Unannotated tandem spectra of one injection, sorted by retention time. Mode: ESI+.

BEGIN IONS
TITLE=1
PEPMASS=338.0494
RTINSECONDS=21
71.035 14
73.032 3
88.061 12
90.057 3
105.087 3
177.035 75
179.032 75
219.081 4
220.089 6
221.098 13
230.037 3
232.033 7
248.084 3
249.092 2
265.084 100
266.093 54
283.037 2
285.034 11
293.079 59
END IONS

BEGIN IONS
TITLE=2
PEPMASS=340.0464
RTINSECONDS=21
71.039 17
73.035 8
88.065 13
90.061 7
105.089 3
177.043 35
179.040 100
181.037 35
196.066 2
232.043 5
234.041 4
267.107 5
268.112 2
285.048 6
287.042 12
295.099 2
END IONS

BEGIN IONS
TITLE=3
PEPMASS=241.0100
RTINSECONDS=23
98.918 100
100.917 29
112.895 42
114.895 8
120.920 8
120.965 77
132.970 9
140.015 6
140.940 3
150.982 40
163.071 10
180.922 17
180.953 3
180.983 32
181.085 52
223.096 28
END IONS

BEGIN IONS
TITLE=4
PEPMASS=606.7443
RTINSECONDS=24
112.896 43
114.893 41
136.941 23
212.867 16
234.918 25
236.919 15
268.837 23
270.830 48
278.900 12
292.878 44
294.872 41
308.851 16
310.844 51
312.844 44
332.890 16
410.826 20
426.760 30
442.739 10
466.784 9
506.810 14
508.784 100
524.747 25
END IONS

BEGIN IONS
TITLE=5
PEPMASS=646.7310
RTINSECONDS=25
112.896 29
114.892 18
136.940 20
138.937 10
218.944 11
270.827 29
286.801 16
292.875 60
294.874 58
300.945 15
302.941 14
308.847 14
310.847 12
316.920 16
318.922 16
450.808 64
466.785 43
482.933 10
548.789 100
548.951 14
564.766 16
564.927 11
END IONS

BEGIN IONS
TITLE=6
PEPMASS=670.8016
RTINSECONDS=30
114.896 7
136.941 14
176.879 21
294.862 8
294.872 9
294.934 18
332.825 11
376.925 14
392.913 100
425.142 23
474.847 11
474.864 11
474.914 28
514.839 7
572.829 21
572.870 8
572.897 15
596.997 8
610.664 21
610.779 25
610.886 30
626.856 8
END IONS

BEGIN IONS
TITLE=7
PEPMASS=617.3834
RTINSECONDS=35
168.058 21
186.067 13
242.131 100
600.437 8
617.378 55
END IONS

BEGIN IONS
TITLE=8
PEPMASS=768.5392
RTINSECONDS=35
375.060 2
376.259 100
393.286 69
751.509 14
768.535 18
END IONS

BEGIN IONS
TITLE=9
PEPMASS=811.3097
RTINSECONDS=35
414.214 17
425.136 100
434.313 11
435.314 21
436.316 12
750.957 3
811.301 11
END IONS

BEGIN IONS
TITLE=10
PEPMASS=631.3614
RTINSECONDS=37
238.100 100
256.110 62
299.137 2
437.195 2
613.337 3
631.359 95
END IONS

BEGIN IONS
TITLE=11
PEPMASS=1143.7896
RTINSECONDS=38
376.260 54
393.286 100
751.510 30
768.537 82
1143.786 19
END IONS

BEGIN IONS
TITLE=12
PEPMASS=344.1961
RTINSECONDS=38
59.063 97
85.028 8
85.039 5
98.985 9
115.057 8
135.044 6
152.061 6
183.177 8
201.054 45
228.095 5
240.239 4
241.231 17
251.000 5
276.124 6
285.211 12
286.144 90
291.239 10
309.236 7
327.016 6
327.057 8
327.080 79
344.199 100
END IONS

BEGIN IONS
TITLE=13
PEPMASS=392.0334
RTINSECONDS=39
85.030 4
107.095 3
149.023 8
155.028 5
155.075 3
167.039 3
207.040 5
208.051 3
226.057 7
243.070 7
251.028 5
270.043 33
271.932 4
287.055 4
287.072 10
288.058 24
331.052 16
332.052 100
375.241 7
375.251 8
376.247 6
376.265 29
END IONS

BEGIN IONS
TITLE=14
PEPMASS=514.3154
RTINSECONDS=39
100.114 16
107.084 1
119.086 6
135.082 2
279.234 1
281.141 1
390.978 1
414.213 14
414.901 1
415.214 9
416.211 10
416.239 5
443.344 1
452.181 2
453.991 4
479.373 1
512.684 1
514.321 100
END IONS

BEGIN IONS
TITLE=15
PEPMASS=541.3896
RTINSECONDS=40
185.090 18
238.098 87
256.104 34
256.119 31
286.159 66
415.231 27
436.192 9
437.223 36
466.310 38
524.347 40
541.396 100
END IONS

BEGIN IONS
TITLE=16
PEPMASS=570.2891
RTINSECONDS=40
116.969 13
134.980 3
195.037 100
376.264 2
570.288 96
END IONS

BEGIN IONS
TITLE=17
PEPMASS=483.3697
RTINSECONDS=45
69.050 18
89.065 12
195.034 18
253.197 12
283.175 40
284.173 35
321.221 14
335.230 14
378.948 12
384.334 15
402.356 30
412.328 49
415.211 15
423.150 51
429.334 27
430.336 57
447.337 28
448.351 100
465.343 29
465.364 12
466.320 27
466.364 52
END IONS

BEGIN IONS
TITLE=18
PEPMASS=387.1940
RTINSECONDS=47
83.051 4
147.116 2
175.016 36
227.046 2
231.078 5
275.068 11
313.120 6
314.122 20
327.080 2
331.131 92
370.186 30
387.194 100
END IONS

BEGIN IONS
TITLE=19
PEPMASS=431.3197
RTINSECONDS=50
59.062 3
107.085 2
116.968 5
133.103 2
134.978 2
171.119 1
177.125 3
195.036 24
201.129 2
213.132 2
237.082 26
269.192 3
297.223 5
311.186 3
367.299 5
368.324 3
371.000 2
377.277 7
395.293 16
413.307 10
414.337 2
431.318 100
END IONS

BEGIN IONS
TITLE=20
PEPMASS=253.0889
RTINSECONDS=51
59.063 35
88.937 2
114.954 4
116.968 78
134.979 6
183.103 3
195.037 100
236.176 2
253.091 9
END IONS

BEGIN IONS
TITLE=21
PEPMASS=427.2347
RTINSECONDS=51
59.063 45
232.991 6
233.009 2
233.065 2
344.974 5
373.306 2
390.988 5
391.312 1
409.305 1
410.225 4
427.236 100
END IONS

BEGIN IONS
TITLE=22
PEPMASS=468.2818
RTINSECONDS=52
100.113 26
100.130 3
133.084 5
173.133 4
177.124 8
179.143 4
279.239 4
283.179 31
291.228 4
305.137 6
387.317 22
387.346 6
395.097 8
397.323 6
415.334 28
433.327 28
450.372 9
451.176 7
451.338 14
451.357 9
451.376 2
468.287 100
END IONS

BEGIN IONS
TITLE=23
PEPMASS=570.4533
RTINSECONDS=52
59.076 3
89.060 4
116.961 3
116.971 6
133.085 6
134.979 5
153.083 2
177.105 4
185.155 2
195.034 100
221.140 4
355.276 3
371.227 21
433.194 7
490.315 30
490.357 6
517.376 10
517.426 6
535.400 54
553.394 4
553.452 13
570.459 73
END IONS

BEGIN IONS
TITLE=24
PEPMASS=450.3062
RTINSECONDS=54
59.062 9
175.013 3
195.033 7
210.951 3
214.167 3
260.994 3
279.110 4
337.012 11
338.032 15
349.141 11
377.103 6
377.247 5
389.959 2
389.980 3
391.175 5
393.088 6
394.094 5
405.158 6
409.201 2
415.312 13
433.159 31
450.304 100
END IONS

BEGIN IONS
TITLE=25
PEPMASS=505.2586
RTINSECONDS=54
59.061 5
89.058 3
100.114 3
240.158 6
337.016 12
340.984 4
362.955 13
384.954 4
384.974 3
393.081 29
400.993 5
407.349 3
408.342 51
425.363 27
425.386 7
425.429 5
444.988 10
447.226 6
469.394 4
487.346 4
488.319 4
505.262 100
END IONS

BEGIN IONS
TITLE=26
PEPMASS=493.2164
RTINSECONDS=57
116.967 15
184.075 27
195.040 80
223.154 13
239.006 13
331.141 19
364.173 59
374.994 27
387.199 14
395.102 21
420.239 36
433.034 22
433.151 26
433.182 17
437.150 13
451.151 50
451.176 22
457.368 22
475.365 38
476.293 14
476.321 81
493.214 100
END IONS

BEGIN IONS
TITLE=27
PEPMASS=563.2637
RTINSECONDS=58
59.063 15
195.035 5
321.161 1
346.030 1
355.000 1
366.143 1
393.058 1
398.882 1
402.798 1
405.334 2
407.371 2
428.302 2
443.013 2
466.384 2
501.018 1
501.284 1
503.018 1
503.127 3
503.305 10
525.306 1
546.478 1
563.263 100
END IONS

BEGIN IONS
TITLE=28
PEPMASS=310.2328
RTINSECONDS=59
145.102 21
195.044 6
211.027 19
237.086 20
237.106 30
237.113 13
247.208 7
275.200 15
293.173 100
END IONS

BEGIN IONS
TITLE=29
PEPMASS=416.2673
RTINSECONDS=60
85.103 7
89.058 12
89.072 2
129.061 4
133.089 3
151.095 12
164.154 4
299.159 9
299.180 4
319.285 100
336.321 29
343.117 4
343.131 32
345.003 3
354.013 6
371.203 14
381.312 6
399.191 41
399.248 27
399.276 3
399.318 5
399.358 3
END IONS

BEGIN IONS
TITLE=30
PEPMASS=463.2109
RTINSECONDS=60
59.062 31
88.074 1
343.000 5
365.139 16
376.252 11
376.275 2
381.091 5
381.106 5
381.122 2
417.378 10
421.197 3
445.324 5
446.101 1
446.268 1
463.212 100
END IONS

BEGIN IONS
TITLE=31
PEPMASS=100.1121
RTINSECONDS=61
53.043 5
53.051 3
55.058 100
83.088 81
100.114 60
END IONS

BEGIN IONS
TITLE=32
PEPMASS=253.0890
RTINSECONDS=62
59.063 39
88.936 4
114.952 3
116.968 65
134.979 6
152.990 5
195.035 100
253.090 16
END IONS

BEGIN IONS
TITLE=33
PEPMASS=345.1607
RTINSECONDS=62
59.063 8
105.000 24
105.029 11
163.077 12
164.080 15
165.082 7
199.980 15
213.037 15
216.026 8
225.012 12
225.019 20
241.072 16
243.016 4
262.980 87
284.941 13
301.005 9
301.022 9
328.076 100
345.164 15
END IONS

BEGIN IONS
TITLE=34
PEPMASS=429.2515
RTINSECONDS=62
59.062 23
135.120 3
159.124 7
195.033 11
224.191 3
249.163 2
268.259 17
268.271 14
268.293 5
309.053 6
309.203 5
329.010 3
368.994 7
369.023 4
371.050 27
371.076 11
371.309 9
371.331 19
383.327 12
412.175 4
420.787 7
429.254 100
END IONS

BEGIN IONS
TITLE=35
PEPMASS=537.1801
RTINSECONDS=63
116.968 19
134.976 3
195.037 100
475.002 7
494.950 5
502.395 12
520.930 7
END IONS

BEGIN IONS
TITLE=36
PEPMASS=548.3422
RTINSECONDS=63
89.058 3
133.085 9
177.117 7
257.246 9
283.165 7
283.181 7
363.285 6
428.011 20
451.362 68
451.385 14
468.390 100
487.943 6
548.344 34
END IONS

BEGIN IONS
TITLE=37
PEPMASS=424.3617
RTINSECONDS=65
89.063 26
100.114 30
133.080 17
133.087 6
149.023 10
151.091 10
195.035 8
230.258 12
239.150 74
239.170 13
295.021 19
351.091 95
361.295 15
365.122 21
371.287 39
389.295 32
389.314 40
406.250 24
407.153 100
407.174 8
407.322 74
407.345 11
END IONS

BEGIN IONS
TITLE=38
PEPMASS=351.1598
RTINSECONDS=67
165.061 2
193.059 5
193.072 4
193.086 10
217.033 10
218.063 3
233.060 13
235.065 3
277.085 100
292.999 9
319.227 3
END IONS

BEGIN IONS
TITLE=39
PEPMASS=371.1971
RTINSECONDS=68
59.063 71
101.061 7
116.964 9
116.971 16
129.063 11
152.993 6
184.861 9
195.036 100
247.090 3
252.976 5
268.265 71
268.943 16
280.099 3
310.991 26
315.132 9
315.146 3
329.005 9
354.002 6
END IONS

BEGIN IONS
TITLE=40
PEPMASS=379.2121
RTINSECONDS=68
59.066 4
83.082 4
100.111 24
101.054 4
101.116 20
119.066 3
149.020 25
154.930 8
185.170 8
196.942 6
214.954 100
232.966 20
256.964 16
256.983 8
257.008 9
258.932 10
258.960 35
280.088 5
280.097 23
319.004 16
343.199 11
END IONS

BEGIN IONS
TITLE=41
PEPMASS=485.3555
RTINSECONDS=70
89.063 13
177.110 19
192.998 9
221.135 25
249.060 13
327.199 11
362.927 16
384.232 8
392.747 29
392.768 12
396.339 19
404.363 25
404.386 23
422.346 13
432.358 56
450.378 18
459.269 18
468.350 20
468.368 9
468.385 72
476.835 14
485.354 100
END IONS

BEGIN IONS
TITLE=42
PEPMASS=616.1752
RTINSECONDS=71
498.148 3
533.172 1
543.148 1
557.114 1
557.144 3
557.169 12
599.438 1
614.210 1
616.174 100
END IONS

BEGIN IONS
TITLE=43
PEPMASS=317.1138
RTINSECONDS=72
95.085 6
98.975 2
109.102 4
137.093 2
149.045 4
196.918 2
196.948 14
214.952 3
236.240 16
246.230 2
256.964 42
274.965 1
274.982 3
282.250 14
300.262 11
317.116 100
END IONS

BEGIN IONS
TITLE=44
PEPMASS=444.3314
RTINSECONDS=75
57.073 2
89.060 5
121.064 10
133.085 9
165.090 10
177.112 7
209.117 6
227.123 4
233.193 8
277.214 11
315.181 61
324.164 2
383.974 3
384.259 2
399.253 2
427.231 4
427.303 99
444.329 100
END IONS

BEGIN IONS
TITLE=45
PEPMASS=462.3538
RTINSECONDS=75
157.114 14
163.148 14
175.133 10
196.044 8
205.154 18
221.154 11
223.170 48
317.238 10
341.008 48
341.025 25
409.302 66
427.236 7
427.286 7
427.316 34
427.341 7
429.083 26
445.105 32
445.228 15
445.320 48
445.339 29
453.849 8
462.351 100
END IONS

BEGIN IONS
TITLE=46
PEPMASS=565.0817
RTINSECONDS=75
116.967 4
134.978 2
195.035 26
310.994 3
329.005 12
353.042 4
371.022 2
371.056 100
565.080 9
END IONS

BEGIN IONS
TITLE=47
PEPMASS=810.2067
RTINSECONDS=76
557.167 3
616.175 100
793.521 5
810.204 78
END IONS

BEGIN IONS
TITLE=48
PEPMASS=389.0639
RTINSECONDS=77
116.968 23
134.979 4
152.987 2
195.036 100
371.055 19
389.065 9
END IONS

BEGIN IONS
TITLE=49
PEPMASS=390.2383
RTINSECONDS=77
57.074 6
116.966 35
117.972 10
117.990 2
134.979 7
135.983 2
195.037 65
196.040 63
222.125 2
263.237 2
269.963 2
281.259 3
287.040 3
306.177 26
306.204 13
307.171 2
355.287 13
372.058 37
373.281 3
390.234 100
END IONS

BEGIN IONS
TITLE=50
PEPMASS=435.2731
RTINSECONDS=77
71.089 2
165.015 3
193.012 99
195.036 7
211.023 15
305.139 100
314.988 16
315.010 5
315.168 3
323.148 13
323.167 2
343.256 2
375.004 6
377.251 5
390.254 4
417.326 4
418.332 9
435.278 26
END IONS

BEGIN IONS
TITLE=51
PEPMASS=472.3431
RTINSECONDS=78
81.071 1
83.084 1
97.101 2
100.113 2
103.070 3
159.119 2
195.040 5
295.228 4
377.331 12
377.354 1
383.326 1
391.353 12
391.379 1
395.345 26
395.366 5
401.339 21
419.357 39
437.338 1
437.367 12
455.364 33
455.383 14
472.345 100
END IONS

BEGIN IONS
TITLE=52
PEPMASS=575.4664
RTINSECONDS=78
59.060 9
59.065 8
81.072 6
89.057 10
104.105 19
104.117 18
147.116 25
149.101 4
186.080 9
195.036 14
279.231 86
279.265 23
297.180 12
319.271 25
461.367 15
540.408 8
557.445 100
END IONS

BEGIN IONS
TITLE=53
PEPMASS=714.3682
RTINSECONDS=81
184.073 10
502.326 6
520.341 100
714.371 15
END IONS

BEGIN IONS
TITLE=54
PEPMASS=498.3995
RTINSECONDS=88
86.097 3
87.099 2
89.062 2
125.003 7
133.086 3
184.073 100
185.076 47
186.079 41
221.144 2
327.200 3
372.968 5
457.259 4
463.376 3
480.325 9
480.359 4
481.381 20
496.791 2
498.403 25
END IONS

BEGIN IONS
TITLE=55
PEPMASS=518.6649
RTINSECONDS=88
86.098 2
146.981 28
257.247 2
313.274 37
459.248 100
END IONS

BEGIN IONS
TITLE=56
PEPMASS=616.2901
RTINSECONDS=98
203.003 11
313.273 4
363.247 4
433.295 3
453.179 6
459.245 32
459.282 3
475.219 9
496.344 4
498.147 3
513.167 4
513.195 25
518.324 100
534.191 4
534.298 48
556.258 4
557.169 58
557.270 4
586.303 5
599.461 12
599.489 5
616.290 73
END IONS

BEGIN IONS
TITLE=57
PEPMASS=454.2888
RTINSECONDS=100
141.099 3
149.025 3
218.018 2
239.234 4
282.290 7
293.186 5
313.275 100
319.267 2
373.308 7
383.324 9
391.346 3
393.240 7
401.342 6
419.298 5
419.337 6
436.286 26
437.356 3
454.293 78
END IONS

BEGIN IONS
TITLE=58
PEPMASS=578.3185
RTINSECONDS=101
104.109 20
104.125 5
176.977 2
184.075 21
206.987 2
236.997 7
282.160 3
313.263 8
403.178 8
403.216 3
433.177 2
459.254 20
462.280 6
478.323 11
502.337 5
518.315 34
518.343 12
519.251 8
520.339 100
526.295 7
543.417 5
560.325 3
END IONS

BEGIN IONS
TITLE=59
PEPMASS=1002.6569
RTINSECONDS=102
104.110 2
459.250 7
478.322 1
478.342 2
496.338 11
496.357 4
497.336 1
498.357 3
518.324 16
519.314 1
519.338 1
534.272 3
534.294 9
754.999 6
991.664 32
992.643 1
992.671 1
1002.654 100
END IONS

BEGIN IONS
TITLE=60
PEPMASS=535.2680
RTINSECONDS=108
59.063 100
86.097 5
104.107 12
185.076 5
195.037 14
232.985 10
255.161 18
256.964 6
293.174 7
414.942 10
414.963 16
435.163 8
475.197 16
475.234 9
475.296 6
476.218 51
477.229 7
499.365 5
500.381 12
517.393 5
518.394 15
533.572 16
END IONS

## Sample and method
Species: Homo sapiens
Method: positive mode QTOF
Clinical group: bipolar disorder (type I)
Material: fasted plasma
Title: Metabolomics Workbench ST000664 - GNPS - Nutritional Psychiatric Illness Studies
